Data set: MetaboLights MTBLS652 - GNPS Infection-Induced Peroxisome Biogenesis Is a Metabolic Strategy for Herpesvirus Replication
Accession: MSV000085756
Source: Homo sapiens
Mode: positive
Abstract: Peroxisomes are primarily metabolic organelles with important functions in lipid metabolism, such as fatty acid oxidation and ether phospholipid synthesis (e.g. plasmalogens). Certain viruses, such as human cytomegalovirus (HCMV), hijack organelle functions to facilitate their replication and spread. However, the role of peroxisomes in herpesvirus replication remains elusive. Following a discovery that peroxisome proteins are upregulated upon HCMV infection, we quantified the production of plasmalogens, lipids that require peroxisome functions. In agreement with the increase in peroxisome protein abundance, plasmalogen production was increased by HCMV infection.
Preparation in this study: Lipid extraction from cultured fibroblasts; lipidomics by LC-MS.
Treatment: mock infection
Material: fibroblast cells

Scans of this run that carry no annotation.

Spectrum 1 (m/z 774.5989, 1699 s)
+++ [above 25% of base peak]: m/z 632.308 731.158
++ [5-25%]: m/z 414.116 480.969 490.144 492.133 504.168 510.046 591.378 631.473 633.363
+ [below 5%]: m/z 463.070 508.458 524.252

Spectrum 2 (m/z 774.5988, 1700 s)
+++ [above 25% of base peak]: m/z 632.260 731.170
++ [5-25%]: m/z 504.249 509.273 510.296 631.201 633.264
+ [below 5%]: m/z 463.148 492.122 506.104 508.140 630.297 651.330 730.569

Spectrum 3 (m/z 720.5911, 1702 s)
+++ [above 25% of base peak]: m/z 478.183 479.148 482.207 578.232
++ [5-25%]: m/z 306.056 463.830 464.355 481.402 510.267 536.927 537.433 577.196 579.441 661.488

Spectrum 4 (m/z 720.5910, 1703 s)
+++ [above 25% of base peak]: m/z 481.665 482.328 537.324 578.344
++ [5-25%]: m/z 436.135 464.243 478.063 479.239 579.413
+ [below 5%]: m/z 356.034 419.287 520.628 605.460 701.822

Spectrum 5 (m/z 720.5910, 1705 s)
+++ [above 25% of base peak]: m/z 478.168 482.221 578.359 579.346
++ [5-25%]: m/z 464.132 466.381 479.086 481.700 537.319 702.485
+ [below 5%]: m/z 410.240 481.191 656.522 703.405

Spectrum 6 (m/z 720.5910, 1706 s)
+++ [above 25% of base peak]: m/z 482.141
++ [5-25%]: m/z 398.944 464.271 478.187 479.143 537.221 577.792 578.429 579.285
+ [below 5%]: m/z 562.988 618.533 675.193 683.815 703.142

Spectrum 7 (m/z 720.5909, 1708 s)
+++ [above 25% of base peak]: m/z 482.229
++ [5-25%]: m/z 464.163 478.013 480.265 537.198 578.341 579.179 693.905 702.437
+ [below 5%]: m/z 479.387 531.568 543.181 616.780 620.183

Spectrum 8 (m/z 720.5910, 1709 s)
+++ [above 25% of base peak]: m/z 482.167
++ [5-25%]: m/z 464.203 478.241 479.096 537.145 578.294 579.368 703.441 711.867
+ [below 5%]: m/z 385.084 480.119 480.956 684.060 696.995

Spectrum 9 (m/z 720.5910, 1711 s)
+++ [above 25% of base peak]: m/z 482.266 578.528
++ [5-25%]: m/z 464.268 478.126 479.485 481.725 537.338 575.123 579.293 657.403 684.583
+ [below 5%]: m/z 379.947 419.002 480.326

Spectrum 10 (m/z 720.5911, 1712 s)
+++ [above 25% of base peak]: m/z 478.078 482.268
++ [5-25%]: m/z 464.253 481.493 537.601 578.205 578.984 701.361 702.530
+ [below 5%]: m/z 404.204 473.114 537.059 579.697 594.255

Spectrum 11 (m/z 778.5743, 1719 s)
+++ [above 25% of base peak]: m/z 387.138 392.126
++ [5-25%]: m/z 294.207 418.100 760.256
+ [below 5%]: m/z 364.085 390.087 637.173

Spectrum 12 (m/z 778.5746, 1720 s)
+++ [above 25% of base peak]: m/z 387.132 392.113
++ [5-25%]: m/z 294.203 418.119 760.245
+ [below 5%]: m/z 364.114 390.089 637.185

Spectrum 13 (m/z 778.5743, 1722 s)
+++ [above 25% of base peak]: m/z 387.135 392.114
++ [5-25%]: m/z 294.187 418.120 760.280
+ [below 5%]: m/z 364.228 637.136

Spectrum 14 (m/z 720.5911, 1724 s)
+++ [above 25% of base peak]: m/z 482.185 579.289
++ [5-25%]: m/z 464.446 577.719 578.418 579.930 605.307 675.468 701.433 703.160
+ [below 5%]: m/z 335.218 656.870 667.789 684.974

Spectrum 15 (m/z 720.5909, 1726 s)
+++ [above 25% of base peak]: m/z 482.123 578.308 579.411
++ [5-25%]: m/z 465.269 478.209 503.331 537.153 561.214 577.149 584.832 603.294 677.034 702.344 703.061

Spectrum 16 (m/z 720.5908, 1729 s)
+++ [above 25% of base peak]: m/z 482.170 579.293
++ [5-25%]: m/z 464.407 478.237 577.512 578.363 605.430 657.283 657.952 702.012 702.626
+ [below 5%]: m/z 482.700 548.666 601.046

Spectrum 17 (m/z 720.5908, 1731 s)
+++ [above 25% of base peak]: m/z 482.233 579.330
++ [5-25%]: m/z 479.305 577.432 605.569 657.422 677.330 701.217 702.255
+ [below 5%]: m/z 329.116 391.988 482.955 577.955 655.537

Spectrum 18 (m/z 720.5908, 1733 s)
+++ [above 25% of base peak]: m/z 579.232
++ [5-25%]: m/z 482.219 562.078 605.420 677.496 702.623
+ [below 5%]: m/z 279.042 333.870 364.298 392.300 398.716 537.216 656.427 703.431

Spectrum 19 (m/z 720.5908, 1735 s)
+++ [above 25% of base peak]: m/z 579.373
++ [5-25%]: m/z 482.163 605.273 675.425 702.210 702.942
+ [below 5%]: m/z 483.197 577.656 591.617 592.534 608.440 633.805 657.385 688.290

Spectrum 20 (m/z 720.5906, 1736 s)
+++ [above 25% of base peak]: m/z 579.309
++ [5-25%]: m/z 482.212 598.847 605.392 703.064
+ [below 5%]: m/z 267.045 387.363 577.544 578.206 587.545 618.371 656.793 661.708 674.775

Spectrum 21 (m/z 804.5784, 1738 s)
+++ [above 25% of base peak]: m/z 619.287
++ [5-25%]: m/z 364.098 390.070 392.206 415.031 418.094 441.141 444.094 605.242 786.267
+ [below 5%]: m/z 266.123 387.242 663.280 754.525

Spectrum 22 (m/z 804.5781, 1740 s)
+++ [above 25% of base peak]: m/z 619.279
++ [5-25%]: m/z 364.049 390.090 418.161 441.137 444.164 605.449 786.335
+ [below 5%]: m/z 266.215 387.064 392.213 415.155 663.174 754.499

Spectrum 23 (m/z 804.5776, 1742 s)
+++ [above 25% of base peak]: m/z 619.272
++ [5-25%]: m/z 364.076 390.096 415.243 418.108 441.151 444.228 605.267 786.246
+ [below 5%]: m/z 266.120 387.120 392.114 662.876 663.390

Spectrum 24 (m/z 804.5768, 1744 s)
+++ [above 25% of base peak]: m/z 619.282
++ [5-25%]: m/z 364.074 390.104 418.080 441.113 444.146 605.245
+ [below 5%]: m/z 387.190 392.156 413.238 415.122 663.107 754.631 786.194

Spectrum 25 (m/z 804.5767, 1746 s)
+++ [above 25% of base peak]: m/z 619.264
++ [5-25%]: m/z 364.100 390.082 418.186 441.134 444.141 605.303 786.234
+ [below 5%]: m/z 266.278 361.204 387.041 392.099 415.165 663.121

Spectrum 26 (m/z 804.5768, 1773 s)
+++ [above 25% of base peak]: m/z 446.183 619.266
++ [5-25%]: m/z 392.116 413.103 786.241
+ [below 5%]: m/z 294.299 348.298 359.115 364.122 390.140 418.156 444.180 605.498 619.868

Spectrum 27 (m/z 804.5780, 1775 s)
+++ [above 25% of base peak]: m/z 392.118 446.188 619.288
++ [5-25%]: m/z 294.287 413.122 786.222
+ [below 5%]: m/z 348.273 359.070 364.187 390.183 418.092 444.197 605.409 663.292

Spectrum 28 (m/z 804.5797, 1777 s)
+++ [above 25% of base peak]: m/z 392.132 446.115 619.266
++ [5-25%]: m/z 294.281 413.113 444.072 786.194
+ [below 5%]: m/z 348.312 359.210 390.146 418.131 605.289 663.191 786.704

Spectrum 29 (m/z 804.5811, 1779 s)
+++ [above 25% of base peak]: m/z 392.134 446.138 619.277
++ [5-25%]: m/z 294.191 413.085 444.173 786.307
+ [below 5%]: m/z 348.297 359.132 364.141 390.087 418.117 605.343 663.238

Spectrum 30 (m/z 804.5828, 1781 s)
+++ [above 25% of base peak]: m/z 392.118 413.106 446.148 619.255
++ [5-25%]: m/z 294.184 786.255
+ [below 5%]: m/z 348.225 359.120 364.103 390.204 418.151 444.182 663.057 754.766

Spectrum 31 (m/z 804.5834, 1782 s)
+++ [above 25% of base peak]: m/z 392.126 413.156 446.148 619.276
++ [5-25%]: m/z 294.205 786.266
+ [below 5%]: m/z 348.410 359.164 390.210 418.295 444.195

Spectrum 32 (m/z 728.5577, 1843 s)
+++ [above 25% of base peak]: m/z 390.178 392.172
++ [5-25%]: m/z 337.075 339.247
+ [below 5%]: m/z 294.047 333.333 364.206 460.358 464.000 598.750 600.458 627.048 710.443

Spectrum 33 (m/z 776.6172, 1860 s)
+++ [above 25% of base peak]: m/z 421.159 733.241
++ [5-25%]: m/z 452.359 576.000 605.583 649.250
+ [below 5%]: m/z 451.083 669.417

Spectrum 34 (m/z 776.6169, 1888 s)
+++ [above 25% of base peak]: m/z 392.335 492.218 506.368 524.180 591.320 634.275 635.510 733.126
++ [5-25%]: m/z 385.245 538.187 633.466 635.009 669.395 758.250

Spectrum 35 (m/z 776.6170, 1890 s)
+++ [above 25% of base peak]: m/z 392.189 492.149 524.153 591.413 634.284 635.466 733.242 758.291
++ [5-25%]: m/z 385.246 478.078 506.144 633.587 634.957 767.577

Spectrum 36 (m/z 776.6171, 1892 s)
+++ [above 25% of base peak]: m/z 492.305 591.174 634.151 733.178
++ [5-25%]: m/z 392.162 491.293 493.214 506.286 510.408 524.186 632.938 635.522 731.429 758.362

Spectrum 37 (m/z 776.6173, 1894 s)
+++ [above 25% of base peak]: m/z 392.141 591.294 634.326 635.087 733.111
++ [5-25%]: m/z 364.079 385.057 492.359 506.387 524.326 562.205 635.643 741.164 758.176

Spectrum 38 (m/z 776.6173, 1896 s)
+++ [above 25% of base peak]: m/z 392.183 492.313 524.226 591.354 635.305 733.076
++ [5-25%]: m/z 294.150 385.188 506.284 633.322 634.381 733.820 758.282 758.852

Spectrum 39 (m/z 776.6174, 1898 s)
+++ [above 25% of base peak]: m/z 392.125 634.358 635.217 733.187
++ [5-25%]: m/z 385.075 465.267 492.190 506.217 524.224 591.318 633.271 653.334 741.290
+ [below 5%]: m/z 297.072

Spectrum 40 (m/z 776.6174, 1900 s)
+++ [above 25% of base peak]: m/z 392.256 591.383 635.080 733.168
++ [5-25%]: m/z 294.219 414.275 463.187 492.215 506.250 518.970 524.133 546.072 633.752 634.315

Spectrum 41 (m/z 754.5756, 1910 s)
+++ [above 25% of base peak]: m/z 392.148
++ [5-25%]: m/z 294.188 363.120 736.275
+ [below 5%]: m/z 271.130 364.200 613.288

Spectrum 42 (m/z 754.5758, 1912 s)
+++ [above 25% of base peak]: m/z 392.164
++ [5-25%]: m/z 294.197 363.123 736.250
+ [below 5%]: m/z 271.115 364.229

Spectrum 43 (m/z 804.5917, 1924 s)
+++ [above 25% of base peak]: m/z 420.153
++ [5-25%]: m/z 322.242 385.135 786.253
+ [below 5%]: m/z 419.503 663.138

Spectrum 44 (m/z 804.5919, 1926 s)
+++ [above 25% of base peak]: m/z 420.123
++ [5-25%]: m/z 322.205 385.077 786.243
+ [below 5%]: m/z 663.142 761.190

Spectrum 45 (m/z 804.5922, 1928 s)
+++ [above 25% of base peak]: m/z 420.156
++ [5-25%]: m/z 322.237 385.121 786.282
+ [below 5%]: m/z 663.331

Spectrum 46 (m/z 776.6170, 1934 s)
+++ [above 25% of base peak]: m/z 635.388 733.197
++ [5-25%]: m/z 391.877 414.263 524.316 591.348 634.518 758.220
+ [below 5%]: m/z 385.240 465.145 483.032 492.161 493.234 653.560

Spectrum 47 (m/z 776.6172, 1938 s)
+++ [above 25% of base peak]: m/z 635.279 733.218
++ [5-25%]: m/z 392.077 414.110 591.269
+ [below 5%]: m/z 385.136 465.150 492.275 524.356 591.775 633.323 634.356 670.251 677.238

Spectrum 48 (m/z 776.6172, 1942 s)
+++ [above 25% of base peak]: m/z 635.239 733.188
++ [5-25%]: m/z 392.286 591.453 733.708
+ [below 5%]: m/z 294.354 385.161 414.260 465.249 483.095 579.318 633.340 652.312 713.052

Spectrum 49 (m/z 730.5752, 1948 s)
+++ [above 25% of base peak]: m/z 392.118
++ [5-25%]: m/z 294.244 339.074 364.143 712.304
+ [below 5%]: m/z 313.122 367.244 378.090 418.246 446.255 589.482

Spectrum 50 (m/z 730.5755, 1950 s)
+++ [above 25% of base peak]: m/z 392.121
++ [5-25%]: m/z 294.199 339.087 364.102 418.143 712.344
+ [below 5%]: m/z 266.145 367.160 378.114 406.203 446.315 589.128 680.828

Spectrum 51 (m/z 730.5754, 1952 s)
+++ [above 25% of base peak]: m/z 392.130
++ [5-25%]: m/z 294.184 339.194 364.112 418.155 712.330
+ [below 5%]: m/z 313.212 367.252 378.204 446.268 589.164

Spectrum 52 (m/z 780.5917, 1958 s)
+++ [above 25% of base peak]: m/z 389.118 392.130
++ [5-25%]: m/z 294.175 762.241
+ [below 5%]: m/z 364.119 390.135 418.125 420.118 639.151 712.337

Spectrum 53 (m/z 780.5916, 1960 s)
+++ [above 25% of base peak]: m/z 389.100 392.127
++ [5-25%]: m/z 294.157 762.290
+ [below 5%]: m/z 364.060 390.146 391.459 418.220 420.209 639.311 712.276

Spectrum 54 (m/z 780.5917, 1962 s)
+++ [above 25% of base peak]: m/z 389.102 392.127
++ [5-25%]: m/z 294.186 762.253
+ [below 5%]: m/z 364.106 390.197 418.151 420.176 639.126 712.181

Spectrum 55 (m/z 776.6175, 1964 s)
+++ [above 25% of base peak]: m/z 392.092 591.238 652.381 733.309 758.379
++ [5-25%]: m/z 435.115 445.177 463.367 492.211 502.899 522.122 579.304 635.211 740.128

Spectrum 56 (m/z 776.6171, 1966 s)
+++ [above 25% of base peak]: m/z 281.142 392.216 591.287 635.201 733.326 758.522
++ [5-25%]: m/z 294.291 341.180 464.342 465.100 523.998 538.177 652.377 709.318

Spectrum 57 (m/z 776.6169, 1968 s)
+++ [above 25% of base peak]: m/z 392.174 635.261 652.479 733.307
++ [5-25%]: m/z 354.996 385.181 390.087 483.023 506.285 591.125 591.636 731.596 758.541 759.292

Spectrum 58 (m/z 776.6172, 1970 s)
+++ [above 25% of base peak]: m/z 392.089 591.311 634.807 635.427 730.174 733.219
++ [5-25%]: m/z 354.928 464.138 492.104 630.935 652.086 652.608 661.695 758.781

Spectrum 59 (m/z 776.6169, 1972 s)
+++ [above 25% of base peak]: m/z 392.038 591.312 733.214 758.373
++ [5-25%]: m/z 282.849 294.192 309.031 385.276 506.673 524.328 635.077 648.449 652.394 757.711

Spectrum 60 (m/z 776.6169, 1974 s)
+++ [above 25% of base peak]: m/z 392.298 591.426 635.347 652.382 733.398 757.918 758.742
++ [5-25%]: m/z 281.001 390.230 482.993 506.220 524.110 534.263 659.246
